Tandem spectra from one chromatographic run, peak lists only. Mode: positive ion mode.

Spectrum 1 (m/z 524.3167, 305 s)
strong (>30%): 211.129 357.190 381.265
medium (5-30%): 124.995 135.119 147.001 152.996 154.125 158.996 169.051 218.009 245.102 263.047 270.108 281.126 287.123 299.116 305.130 323.138 331.138 341.978 358.197 364.132 373.157 391.161 409.175 412.155 415.228

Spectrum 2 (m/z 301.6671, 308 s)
strong (>30%): 159.064 160.069 172.073 175.057 212.231 299.238
medium (5-30%): 98.977 112.992 152.059 173.077 176.993 185.089 186.061 188.066 203.056 206.037 208.037 215.101 231.102 242.122 243.851 284.032 295.073

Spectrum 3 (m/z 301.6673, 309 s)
strong (>30%): 91.058 124.988 159.067 174.053 175.062 185.011 186.088 199.089 214.093 221.107 227.089 245.102 281.150 286.185 298.213 299.223
medium (5-30%): 154.015 185.072 202.095 256.166 271.088

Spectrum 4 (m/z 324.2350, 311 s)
strong (>30%): 172.075 198.092 324.232
medium (5-30%): 159.068 160.075 173.082 183.068 184.076 185.085 186.089 199.097
weak (<5%): 161.079 168.076 182.096 200.099 210.093 213.105 214.119 225.116 226.119 238.131

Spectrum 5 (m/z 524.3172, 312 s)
strong (>30%): 211.129 357.188 381.262
medium (5-30%): 85.030 97.065 127.013 135.119 136.009 153.132 158.003 158.998 159.079 177.002 201.009 203.020 245.035 245.111 263.116 281.164 287.110 301.225 302.199 305.134 348.361 409.175 412.207 415.223 433.248

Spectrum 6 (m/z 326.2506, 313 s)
strong (>30%): 172.076 326.247
medium (5-30%): 159.068 173.084 183.064 184.074 198.089 324.229
weak (<5%): 160.071 185.082 186.091 190.020 199.097 200.104 210.086 226.116

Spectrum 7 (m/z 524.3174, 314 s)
strong (>30%): 211.129 263.046 317.131 357.187 381.261 415.240
medium (5-30%): 135.109 153.125 171.142 173.005 181.027 187.060 195.008 203.074 209.045 221.030 227.051 245.032 281.136 288.111 299.115 305.125 347.136 349.161 351.102 355.210 433.232 434.234

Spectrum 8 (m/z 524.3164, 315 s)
strong (>30%): 211.129 245.109 263.038 357.188 381.264 415.238
medium (5-30%): 153.130 165.017 171.132 177.002 185.012 187.047 201.008 203.025 209.080 219.019 221.106 223.940 227.099 245.035 263.113 269.107 287.105 301.133 373.232 397.222 410.174 411.193

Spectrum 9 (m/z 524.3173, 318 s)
strong (>30%): 211.129 357.192 381.261
medium (5-30%): 153.127 158.999 171.135 177.011 179.026 191.024 203.092 209.085 221.033 227.095 245.027 245.105 263.043 263.124 269.110 287.116 305.128 317.127 323.144 329.132 331.138 391.163 397.231 409.174 415.238

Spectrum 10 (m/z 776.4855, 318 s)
strong (>30%): 85.030 543.284 561.295
medium (5-30%): 135.119 153.127 171.140 203.021 221.029 227.101 245.038 263.045 263.115 269.100 287.119 305.126 317.127 329.126 349.167 378.239 409.174 415.240 416.243 433.251 451.273 451.777 544.289 562.298 563.305

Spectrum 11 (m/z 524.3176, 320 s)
strong (>30%): 211.132 357.190 381.258
medium (5-30%): 85.030 103.038 116.990 129.061 135.126 153.129 169.041 171.139 185.008 190.971 227.089 228.195 245.035 263.043 263.114 273.138 281.118 287.120 305.133 311.185 317.113 325.112 355.161 415.235 433.252

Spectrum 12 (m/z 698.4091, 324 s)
strong (>30%): 245.036 315.107 409.295 503.248 555.354
medium (5-30%): 98.974 115.006 126.059 129.054 154.134 158.998 169.049 190.153 199.170 203.025 211.125 219.017 239.169 263.040 269.025 287.113 331.139 341.173 357.191 392.090 409.168 537.221 571.312

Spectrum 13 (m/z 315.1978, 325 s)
strong (>30%): 175.063 188.073
medium (5-30%): 109.063 136.084 146.064 147.067 157.059 159.063 163.107 166.997 170.097 174.055 181.165 197.079 198.101 199.044 201.081 202.086 205.023 221.097 223.111 227.018 230.115 240.133 245.107 258.139 296.319 312.221

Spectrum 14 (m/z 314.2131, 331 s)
strong (>30%): 175.065 176.056 186.055 187.123 188.077 189.050 245.106 260.056 281.127 287.101
medium (5-30%): 128.063 146.071 174.062 177.069 187.058 197.078 199.061 200.069 202.085 203.019 214.092 225.133 296.335 311.184 312.204 312.354

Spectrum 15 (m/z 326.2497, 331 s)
strong (>30%): 159.068 184.075 271.117 326.248
medium (5-30%): 83.055 107.015 134.992 160.103 172.076 185.010 185.084 189.046 198.091 199.097 207.053 219.176 231.082 237.112 245.104 253.124 258.076 263.052 263.112 279.153 281.127 287.122 290.144 307.144

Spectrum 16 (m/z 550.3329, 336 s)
strong (>30%): 211.131 271.119 305.130 349.149 357.188 407.279 409.173
medium (5-30%): 85.028 99.047 158.998 163.164 166.997 171.140 185.014 199.169 203.018 245.030 263.115 281.139 287.113 289.135 299.127 331.139 332.157 345.154 391.165 408.276 443.273

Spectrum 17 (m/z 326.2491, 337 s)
strong (>30%): 159.070 326.248
medium (5-30%): 171.045 172.076 173.080 184.075 185.082 186.087 211.063 215.054 221.110 227.091 228.137 235.105 245.107 253.107 271.125 287.112 289.137 315.155
weak (<5%): 85.030 168.074 183.059 189.046 205.087 229.139 255.142 279.144

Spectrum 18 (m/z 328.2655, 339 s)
strong (>30%): 84.960 159.069 172.077 184.077 217.078 245.108 255.127 263.110 271.124 273.145 326.250
medium (5-30%): 68.066 71.053 125.002 137.005 145.052 158.990 181.047 197.082 201.036 204.995 207.054 219.092 227.094 231.101 237.104 257.136 302.144

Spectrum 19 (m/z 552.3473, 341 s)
strong (>30%): 153.133 211.134 221.032 239.156 313.091 357.185 385.225 409.291
medium (5-30%): 116.990 169.046 187.071 199.098 203.102 225.019 233.054 245.043 246.033 263.044 272.202 273.138 295.009 327.114 354.347 397.243 417.309 425.342 433.239 481.268

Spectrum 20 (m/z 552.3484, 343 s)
strong (>30%): 211.130 357.188 409.292
medium (5-30%): 85.036 139.111 153.006 171.132 181.164 187.060 189.011 199.160 203.018 205.096 212.129 225.028 231.122 245.027 245.106 263.046 291.144 299.149 337.150 345.109 366.227 385.213 391.155 437.188 465.244

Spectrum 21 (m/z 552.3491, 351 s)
strong (>30%): 211.129 357.186 409.294
medium (5-30%): 71.053 85.027 143.086 160.036 169.070 181.155 182.160 182.999 187.059 199.169 201.008 203.028 208.017 229.129 238.121 239.146 255.137 271.118 272.200 304.185 305.119 385.228 409.168 425.243 550.634

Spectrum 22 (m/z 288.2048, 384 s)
strong (>30%): 175.062 186.055 188.068 272.203 286.179
medium (5-30%): 104.056 146.062 147.070 159.068 160.048 172.083 174.062 176.065 184.071 187.058 198.100 200.089 201.077 202.086 258.178 259.190 273.208 274.207
weak (<5%): 176.806 240.141

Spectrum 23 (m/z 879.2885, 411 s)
strong (>30%): 172.115 471.106 473.105
medium (5-30%): 116.054 472.107 474.106
weak (<5%): 286.037

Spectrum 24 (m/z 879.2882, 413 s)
strong (>30%): 172.116 471.104 473.104
medium (5-30%): 116.058 286.038 472.108 474.113
weak (<5%): 173.120 174.114 395.175

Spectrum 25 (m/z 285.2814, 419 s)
strong (>30%): 146.062 175.063 186.057 188.070
medium (5-30%): 86.097 107.082 135.118 147.071 158.059 159.069 172.075 176.072 177.069 184.072 187.059 198.089 198.199 201.072 202.094 203.092 226.158 240.144

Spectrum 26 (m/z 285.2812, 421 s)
strong (>30%): 186.052
medium (5-30%): 146.061 172.075 175.062 187.059 188.071 198.100 201.083
weak (<5%): 174.047 191.200 216.106 240.231

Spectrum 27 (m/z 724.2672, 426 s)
strong (>30%): 683.233 684.240 685.228
medium (5-30%): 359.055 667.205 668.202 686.240
weak (<5%): 401.083 415.100 433.107 627.171

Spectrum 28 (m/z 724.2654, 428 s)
strong (>30%): 683.233 684.240 685.235
medium (5-30%): 399.077 415.109 667.210 668.204 686.233
weak (<5%): 359.046

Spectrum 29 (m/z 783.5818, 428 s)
strong (>30%): 393.297 413.265
medium (5-30%): 164.134 189.011 250.020 261.168 282.176 282.937 284.107 301.139 322.862 389.329 394.293 414.269 441.235 443.179 447.281 480.470 515.455 527.317 610.372

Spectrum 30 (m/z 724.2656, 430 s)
strong (>30%): 683.233 684.244 685.233
medium (5-30%): 215.021 226.945 249.004 269.098 271.088 281.103 286.185 330.281 331.046 331.290 333.015 339.367 349.065 359.038 365.021 399.090 421.107 427.303 480.346 497.825 531.249 556.352 581.220 667.215 669.197

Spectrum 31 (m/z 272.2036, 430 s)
strong (>30%): 159.067 160.071 172.079 173.081 184.075 185.087 186.091 270.183
medium (5-30%): 90.051 130.069 143.819 148.870 171.792 175.063 187.089 188.067 200.106 214.121 240.226 269.841

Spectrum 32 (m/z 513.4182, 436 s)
strong (>30%): 117.058 121.071 132.163 172.117 173.113 175.161 244.966 258.151 288.040 288.149 289.026 323.354 469.264 471.098 472.101 475.299 494.405 510.462 511.409

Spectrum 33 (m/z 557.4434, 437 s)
strong (>30%): 557.439
medium (5-30%): 71.085 123.078 130.156 227.107 274.149 275.184 288.187 319.719 338.332 410.317
weak (<5%): 184.066 193.160 267.999 299.070 385.264 393.312 543.434 554.455

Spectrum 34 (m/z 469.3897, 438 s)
strong (>30%): 469.384
medium (5-30%): 172.115
weak (<5%): 116.054 128.142 173.113 175.107 221.200 253.195 262.044 268.021 268.094 284.031 295.236 298.222 343.109 359.137 380.351 427.293 429.293 450.413 454.344 466.407 467.335

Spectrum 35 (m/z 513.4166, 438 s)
strong (>30%): 513.413
medium (5-30%): 95.084 172.119 174.046 195.106 229.148 260.143 262.188 268.167 283.269 510.366 510.531 510.854 511.484
weak (<5%): 205.195 493.423 509.480

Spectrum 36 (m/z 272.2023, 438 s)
strong (>30%): 159.067 184.075 185.081 270.186 272.201
medium (5-30%): 130.062 147.078 158.059 172.072 173.088 175.060 186.091 188.107 198.091 199.097 200.069 214.110

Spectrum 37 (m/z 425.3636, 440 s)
strong (>30%): 423.326 425.358
medium (5-30%): 391.252 407.298 422.350
weak (<5%): 129.068 192.012 252.152 258.043 274.996 298.984

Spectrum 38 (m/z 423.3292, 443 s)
strong (>30%): 423.325
medium (5-30%): 135.118 149.024 260.035 260.169 335.197 347.052 370.225 393.277 407.300 408.306 421.347
weak (<5%): 353.238

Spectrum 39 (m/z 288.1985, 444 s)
strong (>30%): 175.061 186.056 286.177
medium (5-30%): 74.093 93.057 118.067 144.047 146.066 147.067 162.058 171.064 172.074 174.053 176.061 184.068 187.056 188.065 189.071 190.072 198.090 199.096 200.064 201.070 202.087 213.113 270.184
weak (<5%): 192.063

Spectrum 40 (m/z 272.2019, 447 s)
strong (>30%): 159.065 168.085 172.075 175.065 184.076 185.082 270.185
medium (5-30%): 130.069 160.066 161.078 170.099 173.084 177.069 186.090 188.064 189.142 202.085

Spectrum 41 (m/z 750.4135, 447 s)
strong (>30%): 709.377 710.390 711.376
medium (5-30%): 351.078 353.818 387.213 403.197 447.199 460.356 487.171 521.201 537.396 617.526 653.320 691.161 693.344 694.164 694.348 695.345 712.386 713.383
weak (<5%): 192.188 369.086 472.123 483.380 549.306 583.294 748.529

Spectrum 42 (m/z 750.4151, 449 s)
strong (>30%): 709.384 710.383 711.387
medium (5-30%): 87.106 237.021 275.164 287.188 302.177 332.659 333.055 335.082 409.158 411.120 471.141 538.411 579.315 581.280 582.279 631.416 693.349 694.362 695.353 712.391
weak (<5%): 709.905

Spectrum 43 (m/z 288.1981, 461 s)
strong (>30%): 286.185 288.200
medium (5-30%): 159.063 175.063 186.059 187.061 188.077 189.080 200.075 202.088
weak (<5%): 146.077 147.072 161.048 162.052 174.053 184.077 185.082 190.084 210.103 215.094 270.189 285.336

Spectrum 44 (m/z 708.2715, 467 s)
strong (>30%): 667.228 668.231 669.225
medium (5-30%): 299.018 315.055 317.034 319.036 333.056 345.057 349.750 383.078 399.067 415.108 433.124 461.077 477.168 651.197 652.222 670.226 685.238 686.241
weak (<5%): 335.049 401.079 417.095 435.124 611.159 653.209 687.248

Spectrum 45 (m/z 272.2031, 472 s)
strong (>30%): 159.070 270.184 272.200
medium (5-30%): 130.062 140.967 144.048 147.070 158.059 162.050 172.073 175.056 184.072 185.086 188.075 200.042

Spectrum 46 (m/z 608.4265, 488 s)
strong (>30%): 130.156 275.131 282.314 285.008 299.070 332.995 355.068 495.250 605.394 606.455 606.892
medium (5-30%): 119.066 191.181 260.179 453.243 485.385 530.363

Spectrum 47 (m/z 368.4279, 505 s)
strong (>30%): 368.424
medium (5-30%): 95.035 175.056 184.179 268.271 284.353 324.331 325.325

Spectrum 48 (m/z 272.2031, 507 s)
strong (>30%): 159.067 270.186 272.200
medium (5-30%): 116.054 158.067 168.085 172.075 184.069 185.081 186.087 188.066 198.097 199.100 202.076
weak (<5%): 172.896 173.089 176.070 183.237 187.097 270.060

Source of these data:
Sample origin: Pseudomonas aeruginosa
Mass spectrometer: microTOF LC
Run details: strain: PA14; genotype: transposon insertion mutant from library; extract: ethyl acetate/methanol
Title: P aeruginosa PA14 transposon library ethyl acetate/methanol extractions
